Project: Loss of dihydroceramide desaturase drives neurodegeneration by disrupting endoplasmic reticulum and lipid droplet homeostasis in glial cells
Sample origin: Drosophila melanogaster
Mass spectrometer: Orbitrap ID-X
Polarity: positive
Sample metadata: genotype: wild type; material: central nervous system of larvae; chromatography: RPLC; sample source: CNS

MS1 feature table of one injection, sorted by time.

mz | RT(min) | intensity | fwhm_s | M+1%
643.416 | 1.53 | 1.8e5 | 6 | 43
388.242 | 1.53 | 1.5e5 | 6 | 21
253.165 | 1.53 | 1.3e5 | 6 | -
235.098 | 1.53 | 1.1e5 | 6 | -
378.850 | 1.53 | 9.3e4 | 15 | -
350.206 | 1.53 | 7.4e4 | 6 | -
567.293 | 1.53 | 7.1e4 | 6 | 28
524.262 | 1.53 | 6.8e4 | 7 | 40
505.351 | 1.53 | 5.9e4 | 8 | -
270.191 | 1.53 | 5.1e4 | 7 | -
226.217 | 1.53 | 4.7e4 | 7 | -
358.259 | 1.53 | 2.7e5 | 6 | 22
328.233 | 1.53 | 1.3e5 | 8 | 17
209.138 | 1.53 | 6.4e4 | 6 | -
611.319 | 1.53 | 5.0e4 | 6 | 33
685.391 | 1.53 | 5.0e4 | 5 | 45
868.553 | 1.54 | 1.7e5 | 5 | 47
481.771 | 1.54 | 1.0e5 | 6 | 67
1053.721 | 1.54 | 9.1e4 | 5 | 36
289.105 | 1.54 | 8.1e4 | 6 | -
457.295 | 1.54 | 6.0e4 | 5 | 37
796.568 | 1.54 | 6.0e4 | 7 | -
1051.715 | 1.54 | 4.0e5 | 6 | -
434.780 | 1.54 | 3.3e5 | 5 | 48
567.364 | 1.54 | 2.6e5 | 6 | 34
238.201 | 1.54 | 1.6e5 | 5 | -
287.147 | 1.54 | 1.5e5 | 7 | 17
474.270 | 1.54 | 1.4e5 | 7 | -
223.154 | 1.54 | 1.2e5 | 6 | -
306.206 | 1.54 | 1.2e5 | 6 | -
230.081 | 1.54 | 1.0e5 | 6 | -
548.375 | 1.54 | 9.6e4 | 7 | 55
273.131 | 1.54 | 7.3e4 | 7 | -
598.382 | 1.54 | 6.4e4 | 7 | 70
298.201 | 1.54 | 5.9e4 | 7 | -
312.202 | 1.54 | 5.7e4 | 6 | -
394.824 | 1.54 | 5.2e4 | 9 | -
202.086 | 1.54 | 4.9e4 | 6 | -
460.254 | 1.55 | 3.0e5 | 6 | 21
267.180 | 1.55 | 2.5e5 | 6 | 15
351.912 | 1.55 | 1.3e5 | 6 | -
757.448 | 1.55 | 8.9e4 | 8 | 49
543.364 | 1.55 | 7.8e4 | 6 | -
259.152 | 1.55 | 7.2e4 | 6 | -
298.222 | 1.55 | 6.4e4 | 5 | -
481.849 | 1.55 | 5.3e4 | 6 | -
268.175 | 1.55 | 5.1e4 | 6 | -
310.222 | 1.55 | 5.0e4 | 8 | -
635.367 | 1.56 | 1.6e5 | 4 | 32
312.238 | 1.56 | 1.3e5 | 5 | 20
375.767 | 1.56 | 7.8e4 | 6 | 48
225.207 | 1.57 | 1.5e5 | 24 | -
356.868 | 1.57 | 4.8e4 | 14 | -
398.788 | 1.58 | 1.8e5 | 7 | 44
284.118 | 1.58 | 6.7e4 | 5 | -
344.262 | 1.58 | 6.0e4 | 4 | -
330.200 | 1.59 | 1.0e5 | 4 | 23
271.152 | 1.60 | 6.3e4 | 4 | -
212.082 | 1.60 | 6.3e4 | 3 | -
433.790 | 1.60 | 5.9e4 | 4 | 46
221.074 | 1.61 | 1.5e5 | 10 | -
1026.610 | 1.61 | 6.7e4 | 4 | 66
317.194 | 1.61 | 5.3e4 | 4 | -
632.421 | 1.61 | 5.0e4 | 3 | -
391.011 | 1.62 | 4.1e5 | 3 | 18
838.542 | 1.62 | 3.4e5 | 3 | 53
307.207 | 1.62 | 2.3e5 | 3 | 37
513.809 | 1.62 | 1.9e5 | 4 | 62
462.242 | 1.62 | 1.9e5 | 6 | 30
649.383 | 1.62 | 1.6e5 | 3 | 44
289.141 | 1.62 | 1.4e5 | 3 | 18
605.390 | 1.62 | 9.7e4 | 8 | 33
388.995 | 1.62 | 9.7e4 | 4 | -
441.280 | 1.62 | 5.4e4 | 6 | -
472.291 | 1.62 | 5.4e4 | 12 | 74
278.092 | 1.62 | 5.4e4 | 3 | -
251.185 | 1.62 | 3.4e5 | 3 | 14
204.059 | 1.62 | 1.4e5 | 8 | 11
456.837 | 1.62 | 1.2e5 | 16 | -
300.253 | 1.62 | 1.2e5 | 3 | 16
296.243 | 1.62 | 1.0e5 | 3 | -
267.996 | 1.62 | 7.5e4 | 5 | -
209.074 | 1.62 | 7.1e4 | 3 | -
340.894 | 1.62 | 6.6e4 | 15 | -
918.545 | 1.63 | 1.3e5 | 4 | 55
511.356 | 1.63 | 8.1e4 | 4 | 52
410.233 | 1.63 | 5.2e4 | 3 | -
574.286 | 1.64 | 3.8e5 | 3 | 30
434.855 | 1.64 | 1.4e5 | 19 | -
557.339 | 1.64 | 7.5e4 | 3 | 58
926.595 | 1.64 | 6.2e4 | 3 | 53
424.237 | 1.64 | 4.9e4 | 3 | -
428.228 | 1.65 | 1.3e5 | 2 | 21
294.861 | 1.65 | 1.1e5 | 5 | -
920.545 | 1.65 | 5.0e4 | 4 | -
541.385 | 1.65 | 4.7e4 | 3 | -
732.554 | 1.65 | 4.1e5 | 2 | 50
730.538 | 1.65 | 3.3e5 | 2 | -
760.585 | 1.65 | 3.3e5 | 2 | -
756.554 | 1.65 | 2.8e5 | 2 | -
355.915 | 1.65 | 2.4e5 | 5 | 61
576.466 | 1.65 | 2.1e5 | 2 | -
1065.730 | 1.65 | 2.1e5 | 5 | 68
784.585 | 1.65 | 1.9e5 | 2 | -
716.522 | 1.65 | 1.6e5 | 2 | -
718.538 | 1.65 | 1.5e5 | 2 | -
744.554 | 1.65 | 1.1e5 | 2 | -
605.892 | 1.65 | 9.4e4 | 8 | -
632.801 | 1.65 | 8.0e4 | 14 | -
638.809 | 1.65 | 7.0e4 | 22 | -
464.322 | 1.65 | 5.2e4 | 3 | -
405.777 | 1.65 | 5.0e4 | 5 | -
778.516 | 1.65 | 4.9e4 | 3 | -
654.783 | 1.65 | 4.8e4 | 12 | -
576.369 | 1.66 | 2.6e5 | 5 | 61
462.845 | 1.66 | 5.1e4 | 20 | -
332.189 | 1.66 | 4.9e4 | 3 | -
440.863 | 1.67 | 1.6e5 | 27 | -
350.207 | 1.67 | 6.7e4 | 4 | 51
295.196 | 1.67 | 6.0e4 | 5 | -
219.059 | 1.67 | 6.1e4 | 4 | -
743.432 | 1.68 | 2.2e5 | 3 | 45
309.227 | 1.69 | 3.0e5 | 4 | 16
226.180 | 1.69 | 2.9e5 | 4 | 12
354.285 | 1.69 | 1.2e5 | 4 | 17
347.183 | 1.69 | 1.1e5 | 4 | -
598.382 | 1.69 | 8.1e4 | 5 | 83
372.274 | 1.69 | 6.7e4 | 4 | 26
615.437 | 1.69 | 5.5e4 | 4 | -
428.337 | 1.69 | 5.1e4 | 4 | -
244.191 | 1.69 | 9.1e4 | 3 | -
610.819 | 1.69 | 8.7e4 | 16 | -
553.325 | 1.69 | 5.0e4 | 3 | 26
593.424 | 1.71 | 6.2e4 | 3 | 56
571.411 | 1.71 | 5.9e4 | 4 | 77
251.185 | 1.71 | 3.6e5 | 4 | 12
296.243 | 1.71 | 3.0e5 | 4 | 14
623.360 | 1.71 | 1.9e5 | 4 | 58
588.837 | 1.71 | 6.8e4 | 26 | -
415.909 | 1.71 | 5.6e4 | 4 | 56
358.222 | 1.72 | 9.0e4 | 4 | 17
412.873 | 1.72 | 8.1e4 | 28 | -
549.398 | 1.72 | 5.8e4 | 4 | 64
282.012 | 1.72 | 5.6e4 | 4 | -
505.372 | 1.72 | 5.3e4 | 4 | 62
207.159 | 1.73 | 2.7e5 | 4 | 10
252.217 | 1.73 | 2.3e5 | 3 | 13
758.569 | 1.73 | 1.9e5 | 1 | -
756.554 | 1.73 | 7.9e4 | 1 | -
229.141 | 1.73 | 7.6e4 | 3 | -
527.385 | 1.73 | 6.9e4 | 3 | 56
419.042 | 1.73 | 5.7e4 | 3 | -
247.154 | 1.73 | 7.8e4 | 4 | -
269.136 | 1.74 | 2.5e5 | 4 | 13
641.437 | 1.74 | 7.6e4 | 6 | -
292.212 | 1.75 | 2.9e5 | 4 | 18
314.269 | 1.75 | 6.8e4 | 4 | 22
598.374 | 1.75 | 3.6e5 | 4 | 42
205.079 | 1.75 | 7.8e4 | 3 | -
358.228 | 1.75 | 4.8e4 | 4 | 34
263.093 | 1.76 | 5.7e4 | 3 | -
647.390 | 1.76 | 5.4e4 | 4 | 36
698.390 | 1.77 | 1.0e5 | 6 | 44
315.178 | 1.77 | 6.2e4 | 4 | -
293.196 | 1.77 | 5.7e4 | 4 | -
338.254 | 1.77 | 5.7e4 | 4 | -
225.196 | 1.77 | 5.2e4 | 3 | -
389.251 | 1.77 | 9.5e4 | 4 | -
384.296 | 1.77 | 9.0e4 | 4 | 17
217.043 | 1.78 | 7.1e4 | 5 | -
367.269 | 1.78 | 6.7e4 | 4 | 20
276.056 | 1.78 | 6.3e4 | 4 | -
520.817 | 1.78 | 5.7e4 | 6 | 72
732.553 | 1.79 | 6.0e4 | 2 | -
730.538 | 1.79 | 5.2e4 | 2 | -
532.384 | 1.79 | 5.1e4 | 2 | -
760.585 | 1.79 | 4.8e4 | 2 | -
758.569 | 1.80 | 8.9e4 | 2 | 50
254.081 | 1.80 | 7.7e4 | 3 | -
622.445 | 1.80 | 6.9e4 | 5 | 74
644.458 | 1.80 | 6.2e4 | 4 | 72
531.408 | 1.81 | 1.6e5 | 2 | 29
576.466 | 1.81 | 1.0e5 | 2 | 41
600.432 | 1.81 | 8.3e4 | 4 | 81
210.134 | 1.81 | 7.3e4 | 32 | -
578.419 | 1.82 | 9.2e4 | 4 | 65
534.392 | 1.83 | 9.0e4 | 4 | 57
556.405 | 1.83 | 1.0e5 | 4 | 57
581.380 | 1.83 | 9.1e4 | 3 | 38
512.379 | 1.83 | 7.7e4 | 4 | 57
439.101 | 1.84 | 7.1e4 | 2 | 22
490.366 | 1.84 | 6.3e4 | 3 | 58
468.353 | 1.84 | 4.8e4 | 4 | 37
374.217 | 1.85 | 1.5e5 | 4 | 20
372.243 | 1.85 | 9.2e4 | 4 | 37
211.169 | 1.85 | 8.5e4 | 5 | 17
271.227 | 1.85 | 7.3e4 | 5 | -
250.178 | 1.85 | 5.5e4 | 5 | -
291.113 | 1.85 | 4.7e4 | 5 | 20
273.254 | 1.87 | 8.5e4 | 5 | 18
476.070 | 1.87 | 6.1e4 | 5 | -
204.059 | 1.87 | 5.7e4 | 5 | -
206.077 | 1.88 | 1.5e5 | 5 | 14
206.079 | 1.88 | 1.1e5 | 4 | -
442.337 | 1.88 | 1.1e5 | 5 | -
697.427 | 1.88 | 9.7e4 | 4 | 43
311.029 | 1.88 | 5.7e4 | 8 | -
475.067 | 1.89 | 2.4e5 | 5 | -
266.989 | 1.89 | 1.1e5 | 5 | -
223.090 | 1.89 | 6.4e4 | 4 | -
857.464 | 1.89 | 5.9e4 | 4 | 45
348.290 | 1.89 | 1.3e5 | 4 | 25
249.106 | 1.89 | 8.0e4 | 6 | 14
655.900 | 1.89 | 6.3e4 | 12 | -
540.879 | 1.89 | 5.3e4 | 7 | 48
313.133 | 1.90 | 4.8e4 | 4 | -
407.136 | 1.91 | 4.2e5 | 4 | 23
221.074 | 1.91 | 3.8e5 | 4 | 13
249.069 | 1.91 | 2.4e5 | 4 | 12
220.090 | 1.91 | 7.7e4 | 4 | -
486.084 | 1.91 | 5.9e4 | 4 | 31
529.115 | 1.91 | 5.7e4 | 4 | 33
896.584 | 1.91 | 3.9e5 | 4 | 51
263.121 | 1.91 | 1.7e5 | 4 | 16
328.285 | 1.91 | 1.5e5 | 4 | 18
636.432 | 1.91 | 1.4e5 | 4 | 34
515.049 | 1.91 | 1.1e5 | 4 | 21
279.217 | 1.91 | 8.4e4 | 4 | -
540.377 | 1.91 | 8.3e4 | 7 | 31
203.064 | 1.92 | 1.9e5 | 4 | 12
651.466 | 1.92 | 8.5e4 | 5 | 70
655.398 | 1.92 | 7.5e4 | 13 | -
301.199 | 1.92 | 5.8e4 | 4 | -
271.123 | 1.92 | 5.5e4 | 3 | -
592.405 | 1.92 | 2.9e5 | 5 | 34
620.437 | 1.92 | 6.2e4 | 5 | 42
629.453 | 1.93 | 1.1e5 | 4 | 78
580.363 | 1.93 | 7.6e4 | 4 | 42
673.479 | 1.93 | 6.2e4 | 5 | 71
226.217 | 1.94 | 2.2e5 | 4 | 16
576.411 | 1.94 | 1.9e5 | 4 | 31
607.440 | 1.94 | 1.2e5 | 4 | 73
244.227 | 1.94 | 4.8e4 | 5 | -
561.364 | 1.94 | 3.0e5 | 6 | 69
585.426 | 1.94 | 1.2e5 | 5 | 56
374.578 | 1.94 | 6.9e4 | 6 | -
667.950 | 1.95 | 2.1e5 | 27 | -
445.971 | 1.95 | 1.5e5 | 21 | -
279.093 | 1.95 | 1.2e5 | 5 | 17
541.400 | 1.95 | 1.0e5 | 4 | 78
519.387 | 1.95 | 9.1e4 | 5 | 49
509.308 | 1.95 | 8.0e4 | 4 | 32
525.283 | 1.95 | 6.0e4 | 4 | 23
563.413 | 1.96 | 1.1e5 | 5 | 65
198.953 | 1.96 | 5.9e4 | 29 | -
475.361 | 1.96 | 4.9e4 | 4 | 62
605.390 | 1.96 | 4.9e4 | 5 | 75
712.406 | 1.97 | 7.5e4 | 4 | -
497.374 | 1.97 | 6.2e4 | 4 | 61
445.636 | 1.98 | 1.9e5 | 23 | -
444.332 | 1.98 | 1.9e5 | 4 | 30
416.301 | 1.98 | 9.8e4 | 4 | 24
380.264 | 1.99 | 2.4e5 | 4 | 20
352.233 | 1.99 | 2.4e5 | 4 | 17
502.316 | 2.00 | 2.0e5 | 4 | 35
749.398 | 2.00 | 1.4e5 | 4 | 37
488.301 | 2.00 | 9.2e4 | 4 | 33
446.305 | 2.00 | 7.0e4 | 19 | -
516.332 | 2.00 | 6.9e4 | 4 | 44
297.106 | 2.00 | 1.8e5 | 4 | 17
668.452 | 2.00 | 1.7e5 | 26 | -
491.796 | 2.00 | 1.6e5 | 6 | 54
982.584 | 2.00 | 6.8e4 | 6 | 55
1165.746 | 2.01 | 4.0e5 | 9 | 74
513.809 | 2.02 | 1.2e5 | 4 | 57
274.274 | 2.02 | 8.6e4 | 6 | -
668.954 | 2.02 | 8.5e4 | 26 | -
1167.752 | 2.03 | 1.1e5 | 8 | -
389.923 | 2.03 | 1.1e5 | 10 | -
500.379 | 2.03 | 9.6e4 | 6 | -
301.117 | 2.04 | 6.4e4 | 6 | 20
724.513 | 2.04 | 5.3e4 | 4 | 75
322.043 | 2.05 | 5.4e4 | 5 | -
228.269 | 2.06 | 1.4e5 | 4 | 16
246.243 | 2.06 | 1.2e5 | 4 | 13
531.408 | 2.06 | 1.1e5 | 2 | -
732.553 | 2.06 | 6.2e4 | 4 | -
758.569 | 2.06 | 5.9e4 | 2 | -
361.043 | 2.06 | 5.8e4 | 6 | -
576.466 | 2.06 | 5.3e4 | 2 | -
341.089 | 2.06 | 1.9e5 | 4 | 21
702.500 | 2.06 | 7.0e4 | 5 | 66
476.264 | 2.07 | 8.8e4 | 7 | -
680.486 | 2.07 | 8.7e4 | 5 | 74
658.474 | 2.08 | 1.2e5 | 4 | 84
423.289 | 2.08 | 9.7e4 | 4 | 25
394.295 | 2.08 | 7.7e4 | 6 | -
285.290 | 2.08 | 8.1e4 | 4 | 20
366.249 | 2.09 | 2.0e5 | 4 | 20
614.447 | 2.09 | 1.6e5 | 5 | 62
592.434 | 2.09 | 1.4e5 | 4 | 68
636.460 | 2.09 | 1.2e5 | 6 | 69
656.215 | 2.09 | 1.1e5 | 4 | 31
628.184 | 2.09 | 1.0e5 | 4 | 24
394.280 | 2.10 | 2.3e5 | 4 | 20
477.380 | 2.10 | 4.8e4 | 4 | 30
504.382 | 2.11 | 5.9e4 | 5 | 59
263.121 | 2.12 | 1.8e5 | 4 | 18
570.421 | 2.12 | 1.2e5 | 5 | 55
548.408 | 2.12 | 1.0e5 | 5 | 54
450.291 | 2.13 | 1.5e5 | 4 | 33
526.395 | 2.13 | 7.9e4 | 5 | 72
343.296 | 2.14 | 3.6e5 | 4 | 20
342.300 | 2.14 | 3.1e5 | 4 | 18
240.232 | 2.14 | 2.1e5 | 5 | 19
277.083 | 2.16 | 2.9e5 | 5 | -
388.242 | 2.16 | 1.9e5 | 4 | 23
717.958 | 2.16 | 5.4e4 | 4 | 53
295.118 | 2.16 | 3.9e5 | 4 | -
446.254 | 2.16 | 3.0e5 | 5 | 37
529.327 | 2.16 | 2.3e5 | 5 | 36
323.147 | 2.16 | 1.0e5 | 4 | -
504.295 | 2.16 | 8.2e4 | 3 | -
510.302 | 2.16 | 7.0e4 | 7 | -
530.348 | 2.16 | 6.8e4 | 7 | -
483.249 | 2.16 | 5.6e4 | 2 | -
279.123 | 2.16 | 5.1e4 | 4 | -
474.285 | 2.17 | 3.7e5 | 5 | 33
301.165 | 2.17 | 1.3e5 | 5 | 27
461.288 | 2.17 | 8.9e4 | 4 | -
450.308 | 2.17 | 7.0e4 | 3 | -
416.228 | 2.17 | 4.8e4 | 3 | -
288.290 | 2.17 | 3.4e5 | 4 | 19
318.191 | 2.17 | 2.8e5 | 5 | 18
472.269 | 2.17 | 1.4e5 | 4 | 25
558.421 | 2.17 | 1.2e5 | 5 | 26
221.111 | 2.17 | 9.8e4 | 5 | -
486.285 | 2.17 | 6.1e4 | 3 | -
301.285 | 2.18 | 9.5e4 | 5 | -
486.266 | 2.18 | 7.9e4 | 3 | 35
198.953 | 2.18 | 7.3e4 | 72 | -
1166.700 | 2.18 | 4.9e4 | 5 | -
265.134 | 2.19 | 6.8e4 | 6 | -
253.239 | 2.19 | 5.8e4 | 16 | -
570.825 | 2.19 | 5.1e4 | 4 | 73
415.231 | 2.19 | 1.7e5 | 5 | -
463.245 | 2.19 | 1.0e5 | 5 | -
508.367 | 2.19 | 4.9e4 | 5 | -
398.050 | 2.21 | 6.4e4 | 6 | -
214.253 | 2.22 | 2.1e5 | 5 | 14
295.101 | 2.22 | 1.4e5 | 5 | 17
731.521 | 2.22 | 6.6e4 | 5 | 65
208.072 | 2.22 | 6.6e4 | 4 | -
269.111 | 2.22 | 6.3e4 | 5 | -
508.702 | 2.22 | 4.9e4 | 5 | -
367.105 | 2.23 | 1.3e5 | 6 | -
709.508 | 2.24 | 7.3e4 | 6 | 96
295.274 | 2.24 | 6.6e4 | 4 | -
472.290 | 2.24 | 2.9e5 | 4 | 27
529.254 | 2.24 | 1.7e5 | 5 | 29
219.095 | 2.24 | 9.3e4 | 5 | -
552.330 | 2.25 | 1.5e5 | 4 | 29
687.495 | 2.25 | 9.0e4 | 6 | 88
644.471 | 2.26 | 4.8e4 | 5 | -
665.481 | 2.26 | 1.6e5 | 5 | 65
621.455 | 2.27 | 1.5e5 | 5 | 28
643.468 | 2.27 | 1.3e5 | 5 | 80
531.408 | 2.27 | 6.5e4 | 3 | -
256.227 | 2.27 | 6.0e4 | 7 | -
533.403 | 2.27 | 5.9e4 | 5 | 69
674.958 | 2.28 | 6.8e4 | 42 | -
217.079 | 2.28 | 5.8e4 | 6 | -
511.390 | 2.28 | 4.7e4 | 3 | 60
633.280 | 2.28 | 9.3e4 | 4 | 38
682.429 | 2.28 | 5.7e4 | 4 | 32
740.471 | 2.28 | 5.3e4 | 4 | 28
627.419 | 2.28 | 5.0e4 | 5 | 70
920.534 | 2.29 | 1.9e5 | 5 | 51
621.957 | 2.29 | 1.1e5 | 5 | -
860.513 | 2.29 | 8.5e4 | 5 | 51
577.931 | 2.29 | 8.4e4 | 5 | -
726.455 | 2.29 | 7.1e4 | 4 | 36
816.487 | 2.30 | 2.6e5 | 5 | 42
815.455 | 2.30 | 1.6e5 | 4 | 30
749.385 | 2.30 | 1.4e5 | 5 | 38
677.306 | 2.30 | 7.7e4 | 5 | 42
721.333 | 2.30 | 7.3e4 | 4 | 35
765.359 | 2.30 | 6.3e4 | 4 | 46
711.406 | 2.30 | 5.7e4 | 4 | 49
770.482 | 2.30 | 4.9e4 | 5 | 53
705.359 | 2.30 | 2.7e5 | 5 | 33
599.442 | 2.30 | 1.1e5 | 5 | 91
793.411 | 2.30 | 9.3e4 | 4 | 40
555.416 | 2.30 | 8.3e4 | 6 | 67
577.429 | 2.31 | 1.0e5 | 5 | -
605.406 | 2.32 | 6.3e4 | 4 | 69
331.131 | 2.33 | 5.6e4 | 4 | -
488.314 | 2.33 | 2.6e5 | 4 | 24
431.231 | 2.33 | 7.2e4 | 4 | -
675.460 | 2.33 | 6.0e4 | 25 | 50
